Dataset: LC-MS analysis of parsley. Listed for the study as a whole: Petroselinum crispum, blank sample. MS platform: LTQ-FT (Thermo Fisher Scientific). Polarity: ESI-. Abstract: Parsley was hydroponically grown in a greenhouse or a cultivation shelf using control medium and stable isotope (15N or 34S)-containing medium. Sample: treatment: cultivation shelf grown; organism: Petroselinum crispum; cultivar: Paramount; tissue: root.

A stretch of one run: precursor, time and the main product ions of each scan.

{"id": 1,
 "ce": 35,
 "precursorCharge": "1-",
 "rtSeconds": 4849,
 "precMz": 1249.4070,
 "x": [625.251,626.260,937.511,938.342,939.336,992.421,993.399,1058.518,1086.450,1087.292,1112.373,1129.485,1130.257,1131.304],
 "ab": [154,135,439,999,256,91,67,76,208,66,156,248,767,277]}

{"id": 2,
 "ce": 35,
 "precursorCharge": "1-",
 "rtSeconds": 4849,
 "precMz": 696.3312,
 "x": [254.113,272.245,306.201,443.257,510.458,513.901,534.089,567.410,599.872,636.792,649.803,650.492,677.324,678.383],
 "ab": [871,933,419,155,140,163,192,505,236,143,326,253,183,999]}

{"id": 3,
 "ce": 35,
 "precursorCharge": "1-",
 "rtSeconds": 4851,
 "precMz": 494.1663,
 "x": [174.970,287.326,299.273,325.193,327.241,343.190,344.244,362.326,387.306,434.355,456.374,457.385,458.253,476.092],
 "ab": [425,999,212,238,412,330,381,257,639,186,423,269,333,845]}

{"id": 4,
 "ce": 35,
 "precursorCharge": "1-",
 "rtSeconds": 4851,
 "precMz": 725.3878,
 "x": [222.906,241.004,258.850,297.071,391.286,469.154,517.311,531.224,549.090,553.402,571.456,618.042,679.349,706.624],
 "ab": [291,496,76,274,499,202,100,552,80,999,298,68,79,96]}

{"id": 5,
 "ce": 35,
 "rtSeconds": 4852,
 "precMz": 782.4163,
 "x": [415.369,442.191,545.295,564.311,608.622,617.283,657.241,695.257,714.705,735.929,746.192,749.590,760.123,765.297],
 "ab": [624,478,426,612,283,392,347,708,562,422,999,245,521,650]}

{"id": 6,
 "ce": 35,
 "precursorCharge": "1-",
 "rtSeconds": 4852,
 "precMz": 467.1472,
 "x": [174.952,285.213,287.295,313.289,325.360,327.204,343.231,369.255,370.670,387.312,431.109,448.757,449.484,450.410],
 "ab": [251,82,999,131,116,600,193,139,113,569,90,96,472,113]}

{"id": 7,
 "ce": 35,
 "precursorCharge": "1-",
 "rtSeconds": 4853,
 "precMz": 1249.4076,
 "x": [625.292,626.315,745.388,817.191,937.291,938.387,965.287,991.362,1057.435,1085.307,1086.359,1111.293,1129.277,1130.333],
 "ab": [271,54,58,93,999,434,88,106,94,138,108,164,760,303]}

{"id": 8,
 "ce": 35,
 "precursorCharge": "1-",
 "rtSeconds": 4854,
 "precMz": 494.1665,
 "x": [174.835,287.195,325.280,327.314,343.286,371.216,387.354,448.286,455.694,456.388,457.179,458.255,462.324,475.532],
 "ab": [117,999,97,396,255,101,644,99,164,264,117,324,126,101]}

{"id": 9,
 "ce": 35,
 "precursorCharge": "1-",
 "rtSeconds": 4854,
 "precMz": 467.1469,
 "x": [175.034,285.285,287.312,299.276,313.277,315.183,325.165,327.238,343.344,369.279,371.251,387.255,431.222,449.327],
 "ab": [202,92,999,98,140,103,161,751,267,157,127,578,102,559]}

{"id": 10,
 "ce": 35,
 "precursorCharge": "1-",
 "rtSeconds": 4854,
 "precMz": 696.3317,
 "x": [254.114,272.117,306.174,366.220,423.363,427.430,441.144,455.416,601.810,621.473,652.231,657.200,678.163,678.814],
 "ab": [929,654,718,606,664,450,265,222,384,377,375,326,999,583]}

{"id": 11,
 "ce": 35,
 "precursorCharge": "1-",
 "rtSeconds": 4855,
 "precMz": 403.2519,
 "x": [203.104,274.077,320.049,339.401,343.339,347.226,357.104,359.265,371.215,373.155,375.235,385.243,386.223,387.427],
 "ab": [67,46,46,762,110,108,999,332,235,76,73,370,95,177]}

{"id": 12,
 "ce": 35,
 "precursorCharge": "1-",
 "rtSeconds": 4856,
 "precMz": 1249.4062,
 "x": [461.125,625.301,817.171,934.866,937.293,951.179,965.129,991.398,1057.343,1085.352,1110.410,1111.433,1128.530,1129.310],
 "ab": [33,184,53,37,999,32,65,56,96,70,97,103,175,732]}

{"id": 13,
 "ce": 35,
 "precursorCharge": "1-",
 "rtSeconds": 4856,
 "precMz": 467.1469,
 "x": [175.053,285.250,287.294,299.276,325.181,327.330,343.258,357.265,369.199,371.062,387.259,421.403,449.432,450.473],
 "ab": [229,101,999,109,127,924,259,88,160,110,624,94,519,197]}

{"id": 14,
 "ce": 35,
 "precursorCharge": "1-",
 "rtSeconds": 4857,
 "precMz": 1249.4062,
 "x": [625.273,626.003,773.027,816.911,937.313,938.361,991.256,992.375,1057.435,1085.274,1086.257,1111.516,1129.313,1130.225],
 "ab": [245,66,88,70,999,452,113,66,67,185,91,134,806,476]}

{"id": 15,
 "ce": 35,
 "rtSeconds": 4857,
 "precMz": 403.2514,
 "x": [215.035,259.263,276.181,287.142,301.088,315.292,318.908,339.156,357.246,359.363,371.226,385.036,386.138,387.460],
 "ab": [30,31,81,98,36,87,38,954,999,315,37,424,32,138]}

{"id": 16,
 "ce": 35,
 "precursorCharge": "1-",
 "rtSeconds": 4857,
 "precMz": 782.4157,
 "x": [397.275,414.984,432.455,452.439,512.318,552.436,594.181,662.612,663.254,678.428,700.088,708.356,735.413,738.266],
 "ab": [144,537,181,217,135,436,581,999,233,188,200,187,199,375]}

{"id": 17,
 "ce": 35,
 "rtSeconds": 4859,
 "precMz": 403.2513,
 "x": [149.081,339.352,341.399,357.146,359.396,369.185,371.329,384.697,385.349,387.346],
 "ab": [39,470,73,999,205,32,31,35,250,75]}

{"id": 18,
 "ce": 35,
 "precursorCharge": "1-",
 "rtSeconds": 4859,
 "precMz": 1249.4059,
 "x": [503.291,625.293,816.951,936.875,937.481,965.261,991.015,1057.397,1085.003,1110.280,1111.493,1127.555,1129.110,1231.803],
 "ab": [52,221,52,275,999,71,49,105,336,232,293,66,799,75]}

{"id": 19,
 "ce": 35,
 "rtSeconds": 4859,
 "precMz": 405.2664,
 "x": [274.913,276.798,313.179,331.040,333.284,341.354,359.236,361.437,369.457,373.350,387.265],
 "ab": [47,109,32,36,64,287,999,62,31,45,630]}

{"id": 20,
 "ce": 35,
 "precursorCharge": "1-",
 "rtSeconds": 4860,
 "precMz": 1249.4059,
 "x": [625.180,626.096,745.128,937.340,938.452,965.330,993.399,1057.417,1085.376,1086.395,1110.753,1111.491,1129.301,1130.348],
 "ab": [216,107,86,999,508,87,177,107,308,171,119,552,469,331]}

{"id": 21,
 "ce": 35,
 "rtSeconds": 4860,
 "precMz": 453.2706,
 "x": [407.415,434.971],
 "ab": [999,63]}

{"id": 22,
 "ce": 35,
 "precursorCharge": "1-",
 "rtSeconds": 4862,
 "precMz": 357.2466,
 "x": [201.058,215.114,227.147,243.115,257.195,285.264,297.354,299.247,311.074,323.275,339.257,341.269],
 "ab": [31,34,54,61,57,31,54,48,41,130,999,122]}

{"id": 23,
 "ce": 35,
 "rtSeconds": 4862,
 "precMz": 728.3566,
 "x": [254.236,272.223,392.339,455.408,555.347,556.366,599.298,646.093,670.028,684.461,710.448],
 "ab": [75,48,48,999,44,36,58,42,40,39,93]}

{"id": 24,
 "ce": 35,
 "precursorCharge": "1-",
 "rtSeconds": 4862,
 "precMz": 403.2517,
 "x": [277.003,306.317,313.345,341.270,359.214,361.436,385.477,387.442],
 "ab": [59,33,39,296,999,101,31,341]}

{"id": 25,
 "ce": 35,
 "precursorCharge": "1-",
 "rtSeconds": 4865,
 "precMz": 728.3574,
 "x": [254.160,272.177,455.427,599.471,648.535,681.540,684.612,710.648,714.484],
 "ab": [55,70,999,49,52,51,35,71,39]}

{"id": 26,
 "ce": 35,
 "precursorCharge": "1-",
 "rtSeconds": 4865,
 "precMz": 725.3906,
 "x": [223.010,240.924,391.288,469.106,531.179,532.409,553.362,554.394,571.529,679.103,680.238,681.682,682.393,697.773],
 "ab": [217,344,723,118,86,106,999,349,261,262,178,126,547,155]}

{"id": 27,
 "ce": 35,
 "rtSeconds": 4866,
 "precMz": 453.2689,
 "x": [407.328,435.386],
 "ab": [999,35]}

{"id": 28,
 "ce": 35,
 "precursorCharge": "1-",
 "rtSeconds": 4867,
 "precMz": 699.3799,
 "x": [396.939,419.236,452.962,619.925,653.258,671.180,682.002],
 "ab": [45,32,30,30,999,44,36]}

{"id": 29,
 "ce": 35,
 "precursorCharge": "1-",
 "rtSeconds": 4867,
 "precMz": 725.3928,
 "x": [241.094,255.281,297.169,391.321,469.284,532.320,553.479,554.435,571.512,572.511,679.315,680.130,680.751,682.457],
 "ab": [414,435,165,620,213,140,999,184,305,115,293,334,115,915]}

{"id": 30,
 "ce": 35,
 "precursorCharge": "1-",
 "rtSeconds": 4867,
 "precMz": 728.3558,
 "x": [243.229,254.033,272.162,455.340,533.358,602.620,644.151,681.340,683.422,684.609,709.796,710.417],
 "ab": [39,41,159,999,50,42,37,126,54,58,63,64]}

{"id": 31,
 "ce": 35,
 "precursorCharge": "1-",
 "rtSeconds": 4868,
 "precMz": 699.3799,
 "x": [271.930,341.163,395.446,588.530,606.603,626.280,637.385,652.686,653.679,654.433,655.261,664.266,682.293,683.365],
 "ab": [151,72,76,83,130,137,159,117,777,999,80,288,314,212]}

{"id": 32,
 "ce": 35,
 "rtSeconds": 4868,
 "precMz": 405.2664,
 "x": [276.997,341.349,343.363,359.224,360.262,361.227,373.443,387.328],
 "ab": [39,229,59,999,38,37,42,416]}

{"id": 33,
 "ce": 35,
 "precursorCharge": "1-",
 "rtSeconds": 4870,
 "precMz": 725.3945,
 "x": [241.061,255.302,297.109,391.230,392.299,397.242,469.191,553.489,554.438,571.466,572.441,679.249,680.266,682.353],
 "ab": [432,877,240,690,240,143,247,999,410,231,176,656,719,936]}

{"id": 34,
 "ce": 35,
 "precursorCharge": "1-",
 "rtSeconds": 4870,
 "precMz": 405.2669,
 "x": [329.375,343.401,361.220,389.429],
 "ab": [33,159,41,999]}

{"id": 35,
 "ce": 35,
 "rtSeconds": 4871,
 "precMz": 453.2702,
 "x": [407.397,435.161],
 "ab": [999,65]}

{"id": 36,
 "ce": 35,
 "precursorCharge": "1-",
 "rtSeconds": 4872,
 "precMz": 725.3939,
 "x": [223.094,241.010,297.211,391.286,397.241,415.419,469.244,531.157,553.467,571.305,678.779,679.452],
 "ab": [40,91,93,80,167,38,54,105,394,77,108,999]}

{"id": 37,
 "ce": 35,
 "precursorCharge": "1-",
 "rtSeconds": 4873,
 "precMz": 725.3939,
 "x": [241.035,255.224,391.401,392.348,398.248,475.379,533.275,553.555,554.474,555.566,572.386,680.454,681.355,683.549],
 "ab": [297,362,432,315,310,236,335,387,382,231,317,624,999,642]}

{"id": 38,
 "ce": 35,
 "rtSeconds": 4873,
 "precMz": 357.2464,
 "x": [171.072,201.122,229.163,255.239,257.261,271.306,285.299,297.332,299.346,311.165,313.263,323.235,339.344,341.349],
 "ab": [35,34,34,39,34,36,56,104,52,33,53,193,999,67]}

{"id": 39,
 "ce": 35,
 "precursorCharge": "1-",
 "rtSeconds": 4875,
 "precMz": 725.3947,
 "x": [241.075,391.203,397.223,469.278,531.277,553.401,571.480,679.284],
 "ab": [73,94,65,31,78,152,45,999]}

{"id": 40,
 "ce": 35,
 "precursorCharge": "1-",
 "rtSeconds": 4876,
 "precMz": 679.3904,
 "x": [235.193,281.259,397.265,415.307,460.903,543.387,559.135,632.898,633.537,635.006,647.253,661.387],
 "ab": [83,47,999,349,64,46,51,49,52,149,31,95]}

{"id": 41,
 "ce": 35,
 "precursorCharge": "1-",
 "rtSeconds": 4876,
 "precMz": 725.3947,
 "x": [241.023,242.252,315.228,397.166,469.251,537.256,551.456,553.449,580.909,680.730,681.517,683.347,694.416,709.068],
 "ab": [257,202,177,194,412,214,215,299,182,999,674,510,219,216]}

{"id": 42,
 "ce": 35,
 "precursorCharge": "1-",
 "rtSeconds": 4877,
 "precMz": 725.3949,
 "x": [391.232,397.134,531.261,553.409,571.238,679.283],
 "ab": [89,68,76,139,60,999]}

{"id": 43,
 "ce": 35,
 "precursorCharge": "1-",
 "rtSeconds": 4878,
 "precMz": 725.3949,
 "x": [241.178,355.196,391.342,487.372,501.424,551.555,553.413,554.487,560.208,679.889,680.845,681.637,683.550,709.392],
 "ab": [124,184,323,121,124,118,183,215,138,339,999,615,522,268]}

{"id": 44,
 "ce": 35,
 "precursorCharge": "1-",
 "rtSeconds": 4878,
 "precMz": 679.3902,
 "x": [235.146,281.141,305.058,397.187,415.251,515.185,595.304,635.418,647.011,661.424],
 "ab": [184,68,44,999,709,48,34,173,37,69]}

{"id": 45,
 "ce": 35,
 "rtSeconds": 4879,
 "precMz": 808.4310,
 "x": [588.320,632.724,679.221,720.174,721.606,730.149,753.100,761.684,762.822,763.741,764.620,786.201,790.343,791.110],
 "ab": [636,456,766,599,425,999,629,882,396,737,436,907,942,451]}

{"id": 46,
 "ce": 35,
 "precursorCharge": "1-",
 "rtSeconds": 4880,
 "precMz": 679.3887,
 "x": [235.087,253.011,287.068,305.271,397.201,415.316,482.253,635.130,649.675,661.140],
 "ab": [195,34,31,48,999,328,37,50,36,72]}

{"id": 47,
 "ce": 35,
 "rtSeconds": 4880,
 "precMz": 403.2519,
 "x": [339.344,341.382,343.167,347.126,357.306,359.113,359.984,367.436,369.170,371.270,385.356,387.259],
 "ab": [816,31,88,63,999,403,47,51,50,162,212,126]}

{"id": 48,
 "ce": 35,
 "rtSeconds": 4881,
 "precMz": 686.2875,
 "x": [279.197,339.190,357.233,444.218,599.296,642.292,647.137],
 "ab": [44,136,853,130,999,220,44]}

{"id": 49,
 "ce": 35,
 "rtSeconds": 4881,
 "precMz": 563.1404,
 "x": [269.142,431.271],
 "ab": [999,125]}

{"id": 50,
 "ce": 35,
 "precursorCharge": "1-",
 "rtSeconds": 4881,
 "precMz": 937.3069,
 "x": [354.995,460.342,461.144,475.310,503.283,505.325,609.385,623.276,773.287,774.404,799.077,803.423,817.466,863.807],
 "ab": [113,105,121,999,159,382,187,177,890,158,433,128,222,124]}

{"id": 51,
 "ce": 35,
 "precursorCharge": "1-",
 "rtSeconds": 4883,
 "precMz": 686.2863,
 "x": [339.243,357.209,599.288,631.120,642.411,668.368],
 "ab": [78,740,999,33,141,34]}

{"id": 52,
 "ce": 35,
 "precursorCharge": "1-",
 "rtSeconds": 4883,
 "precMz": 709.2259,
 "x": [288.220,331.130,361.330,414.331,439.106,465.029,471.211,515.136,545.180,625.173,628.433,648.577,665.992,690.763],
 "ab": [50,50,44,58,51,126,999,887,105,51,80,51,86,78]}

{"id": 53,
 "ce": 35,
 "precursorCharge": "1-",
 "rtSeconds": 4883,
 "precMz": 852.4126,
 "x": [306.232,518.289,671.467,672.096,674.946,686.000,753.458,797.901,807.358,808.483,811.687,816.379,833.652,834.399],
 "ab": [500,440,359,514,448,999,310,342,543,397,509,318,573,418]}

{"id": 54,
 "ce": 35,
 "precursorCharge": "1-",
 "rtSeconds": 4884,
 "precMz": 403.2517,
 "x": [298.215,315.353,339.310,357.157,359.333,371.369,385.055,385.922,387.445],
 "ab": [47,51,745,999,322,87,202,38,61]}

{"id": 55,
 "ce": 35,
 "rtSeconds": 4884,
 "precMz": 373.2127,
 "x": [221.063,245.154,246.252,288.297,290.190,303.215,327.404,329.228,345.322,355.326,356.282],
 "ab": [87,47,65,53,164,547,47,51,849,999,36]}

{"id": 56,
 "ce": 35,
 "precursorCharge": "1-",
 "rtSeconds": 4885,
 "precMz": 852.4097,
 "x": [305.752,528.222,609.407,675.333,687.635,689.286,789.284,806.164,808.626,809.656,830.805,833.840,837.277,845.671],
 "ab": [311,258,350,441,240,405,196,964,999,202,198,242,165,700]}

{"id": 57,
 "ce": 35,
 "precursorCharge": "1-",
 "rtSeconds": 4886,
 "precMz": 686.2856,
 "x": [279.330,339.194,357.208,444.122,599.398,642.426],
 "ab": [64,110,999,81,915,221]}

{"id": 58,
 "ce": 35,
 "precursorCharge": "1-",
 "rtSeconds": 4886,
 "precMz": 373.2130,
 "x": [221.098,245.081,246.165,290.315,303.371,328.286,329.304,345.348,355.268],
 "ab": [77,47,67,155,408,126,54,775,999]}

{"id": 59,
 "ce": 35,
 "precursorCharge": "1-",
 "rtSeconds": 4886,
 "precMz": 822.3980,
 "x": [272.230,306.048,396.070,515.683,549.426,668.356,703.347,720.550,744.646,771.520,776.606,778.477,786.462,808.476],
 "ab": [162,999,117,113,117,96,93,98,131,125,95,375,104,173]}

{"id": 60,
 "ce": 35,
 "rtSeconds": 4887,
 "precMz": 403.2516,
 "x": [232.123,247.196,249.047,250.222,339.273,341.179,356.697,357.320,359.049,359.688,371.303,384.341,385.385,387.444],
 "ab": [39,37,53,67,999,54,223,979,241,91,185,158,525,111]}

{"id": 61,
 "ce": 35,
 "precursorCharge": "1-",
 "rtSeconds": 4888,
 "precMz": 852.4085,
 "x": [305.998,313.926,375.117,522.298,534.170,643.384,686.144,690.469,723.531,757.306,782.159,805.808,808.492,816.336],
 "ab": [704,239,476,199,191,296,201,241,391,243,195,366,999,297]}

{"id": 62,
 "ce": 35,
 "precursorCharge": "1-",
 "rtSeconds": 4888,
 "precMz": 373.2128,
 "x": [221.106,245.186,246.213,288.194,290.257,303.241,328.277,329.246,345.313,355.224],
 "ab": [94,60,51,37,133,490,84,51,740,999]}

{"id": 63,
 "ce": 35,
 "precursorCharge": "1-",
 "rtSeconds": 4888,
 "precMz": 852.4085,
 "x": [273.328,307.358,522.561,541.043,632.117,705.325,728.474,737.579,776.732,806.272,808.555,809.694,835.794,848.102],
 "ab": [350,247,266,351,327,256,181,549,358,243,254,999,647,283]}

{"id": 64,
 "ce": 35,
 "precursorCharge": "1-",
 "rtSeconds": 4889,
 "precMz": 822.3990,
 "x": [236.987,253.971,272.217,288.307,306.194,549.066,549.726,589.086,613.658,665.263,753.406,762.304,775.829,804.523],
 "ab": [182,553,182,315,999,179,592,203,180,177,300,316,359,524]}

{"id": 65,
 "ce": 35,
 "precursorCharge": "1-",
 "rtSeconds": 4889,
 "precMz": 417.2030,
 "x": [290.167,325.367,355.404,371.238,373.305,375.050,381.151,385.351,399.384,401.059],
 "ab": [31,50,58,53,999,72,64,35,213,78]}

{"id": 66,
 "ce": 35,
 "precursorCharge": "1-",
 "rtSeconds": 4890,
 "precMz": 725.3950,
 "x": [222.887,241.102,259.174,297.112,391.282,469.323,532.411,553.494,554.473,562.547,571.530,590.237,679.377,680.442],
 "ab": [92,101,81,261,222,78,181,499,129,123,156,64,771,999]}

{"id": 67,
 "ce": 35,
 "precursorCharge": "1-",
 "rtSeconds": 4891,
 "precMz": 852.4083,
 "x": [306.191,513.598,575.524,725.579,733.513,757.435,769.581,806.581,808.443,809.428,812.087,834.204,835.339,850.812],
 "ab": [619,176,257,272,220,349,163,461,559,999,215,330,250,198]}

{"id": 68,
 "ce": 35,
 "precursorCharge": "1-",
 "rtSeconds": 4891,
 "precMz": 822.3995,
 "x": [253.983,272.058,306.143,399.236,469.268,487.309,556.253,567.354,616.212,754.447,776.565,778.494,787.014,803.665],
 "ab": [140,259,999,152,129,167,114,111,147,286,272,390,110,155]}

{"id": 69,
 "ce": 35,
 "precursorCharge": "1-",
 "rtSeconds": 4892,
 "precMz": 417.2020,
 "x": [290.192,342.415,355.218,371.041,372.655,373.339,381.133,384.653,385.388,398.184,399.224,400.188,401.362,402.284],
 "ab": [77,56,58,99,180,999,68,62,48,106,359,44,90,200]}

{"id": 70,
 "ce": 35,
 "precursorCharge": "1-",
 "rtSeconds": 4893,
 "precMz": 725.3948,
 "x": [223.033,297.104,315.293,391.279,469.204,470.275,531.148,532.319,553.398,554.497,571.361,679.277,680.273,698.467],
 "ab": [125,121,80,410,130,77,94,198,681,219,134,585,999,85]}

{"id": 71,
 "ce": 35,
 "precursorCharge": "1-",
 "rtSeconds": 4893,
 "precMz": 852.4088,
 "x": [306.169,595.152,600.549,637.614,679.632,693.412,764.701,807.182,809.631,816.744,817.406,821.502,835.021,835.973],
 "ab": [999,453,238,384,221,226,209,706,570,565,315,312,991,777]}

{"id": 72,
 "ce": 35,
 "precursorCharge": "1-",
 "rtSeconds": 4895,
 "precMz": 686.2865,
 "x": [255.235,311.270,339.121,340.157,357.294,358.184,444.041,522.654,599.380,600.422,642.279,643.329,657.315,669.138],
 "ab": [33,34,77,93,682,428,102,48,272,999,82,121,50,57]}

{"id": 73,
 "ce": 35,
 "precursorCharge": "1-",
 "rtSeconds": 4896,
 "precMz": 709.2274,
 "x": [471.308,514.353,515.048,665.310,685.742,690.456,692.362],
 "ab": [999,38,674,39,32,41,32]}

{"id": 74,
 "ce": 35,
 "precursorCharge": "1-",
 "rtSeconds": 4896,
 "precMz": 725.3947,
 "x": [241.015,256.302,259.211,297.310,391.369,398.115,469.046,531.129,532.156,553.497,554.485,571.330,679.378,680.450],
 "ab": [225,156,98,99,637,90,116,94,132,999,323,148,390,347]}

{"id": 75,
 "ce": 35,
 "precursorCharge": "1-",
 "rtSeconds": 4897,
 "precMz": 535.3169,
 "x": [227.176,255.003,357.209,363.308,365.267,401.352,408.502,446.512,473.395,489.290,491.496,498.279,499.378,517.302],
 "ab": [90,96,76,999,133,140,184,97,731,94,273,76,226,137]}

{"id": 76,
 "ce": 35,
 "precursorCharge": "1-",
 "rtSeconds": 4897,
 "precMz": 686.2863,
 "x": [339.117,340.168,357.163,358.199,429.306,444.220,461.101,528.527,599.381,600.398,627.322,642.536,643.562,669.445],
 "ab": [190,75,999,479,48,102,52,32,248,905,32,45,213,60]}

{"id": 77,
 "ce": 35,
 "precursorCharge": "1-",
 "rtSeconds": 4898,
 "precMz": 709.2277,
 "x": [456.423,471.211,515.035,515.663],
 "ab": [37,999,614,51]}

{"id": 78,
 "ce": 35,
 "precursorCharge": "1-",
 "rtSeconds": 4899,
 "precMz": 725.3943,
 "x": [223.146,240.995,297.004,383.258,391.349,469.344,531.381,553.384,554.842,571.417,608.720,679.300,681.366,706.435],
 "ab": [118,219,98,94,400,274,485,851,148,204,77,999,92,103]}

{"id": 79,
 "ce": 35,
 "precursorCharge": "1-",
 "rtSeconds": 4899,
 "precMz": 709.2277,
 "x": [279.098,392.350,457.337,471.246,472.312,499.044,515.114,516.261,522.190,564.280,583.340,665.656,689.563,691.983],
 "ab": [33,36,51,540,999,63,752,678,46,42,47,35,72,128]}

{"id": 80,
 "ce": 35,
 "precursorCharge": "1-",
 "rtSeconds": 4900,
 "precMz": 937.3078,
 "x": [661.210,798.757,799.372],
 "ab": [36,43,999]}

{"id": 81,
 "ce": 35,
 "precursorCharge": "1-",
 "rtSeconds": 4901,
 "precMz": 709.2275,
 "x": [379.333,471.316,472.344,515.079,516.134,648.283],
 "ab": [36,500,999,596,741,41]}

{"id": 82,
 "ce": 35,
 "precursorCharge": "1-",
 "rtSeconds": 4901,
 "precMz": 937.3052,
 "x": [661.192,799.404],
 "ab": [52,999]}

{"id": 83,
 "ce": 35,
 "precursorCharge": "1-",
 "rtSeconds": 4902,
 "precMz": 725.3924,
 "x": [223.025,241.081,255.250,391.289,397.385,469.241,531.361,545.368,553.471,571.391,679.174,679.813,681.401,689.500],
 "ab": [240,354,999,578,284,528,512,234,979,245,793,329,203,204]}

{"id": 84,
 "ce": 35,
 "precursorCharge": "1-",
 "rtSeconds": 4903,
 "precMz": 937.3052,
 "x": [661.204,799.349,800.355],
 "ab": [32,902,999]}

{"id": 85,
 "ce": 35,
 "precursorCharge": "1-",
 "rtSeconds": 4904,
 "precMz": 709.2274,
 "x": [471.313,472.307,515.104,516.202],
 "ab": [999,745,960,571]}

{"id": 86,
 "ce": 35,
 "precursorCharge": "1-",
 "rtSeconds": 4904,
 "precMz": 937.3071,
 "x": [662.262,799.334,800.402],
 "ab": [52,491,999]}

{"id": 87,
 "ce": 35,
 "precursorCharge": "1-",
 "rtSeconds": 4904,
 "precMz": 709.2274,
 "x": [457.470,471.432,472.309,473.319,515.235,516.148,517.215,565.339,643.029,665.253,667.543,668.395,679.449,692.542],
 "ab": [94,351,999,864,383,932,704,69,63,128,139,75,71,82]}

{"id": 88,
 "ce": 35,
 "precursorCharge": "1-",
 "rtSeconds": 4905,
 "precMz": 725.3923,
 "x": [222.960,241.086,255.307,391.302,469.321,531.295,553.438,559.926,571.482,585.414,641.703,643.584,679.405,681.277],
 "ab": [400,330,601,914,192,123,919,276,339,140,124,103,999,220]}

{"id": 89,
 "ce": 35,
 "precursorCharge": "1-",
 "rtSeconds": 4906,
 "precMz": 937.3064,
 "x": [661.307,662.335,799.346,800.365],
 "ab": [39,71,597,999]}

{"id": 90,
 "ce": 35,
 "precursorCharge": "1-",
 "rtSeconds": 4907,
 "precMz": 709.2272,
 "x": [457.332,471.334,472.247,473.337,503.174,515.235,516.186,517.222,576.867,601.158,651.483,655.931,679.171,694.092],
 "ab": [101,353,999,733,48,435,621,713,55,49,72,51,67,51]}

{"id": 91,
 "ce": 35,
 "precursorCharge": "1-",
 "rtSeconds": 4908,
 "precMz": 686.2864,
 "x": [279.288,339.201,357.145,444.021,526.476,550.402,599.324,618.580,624.104,642.368,667.893],
 "ab": [47,89,999,95,31,40,942,38,41,263,50]}
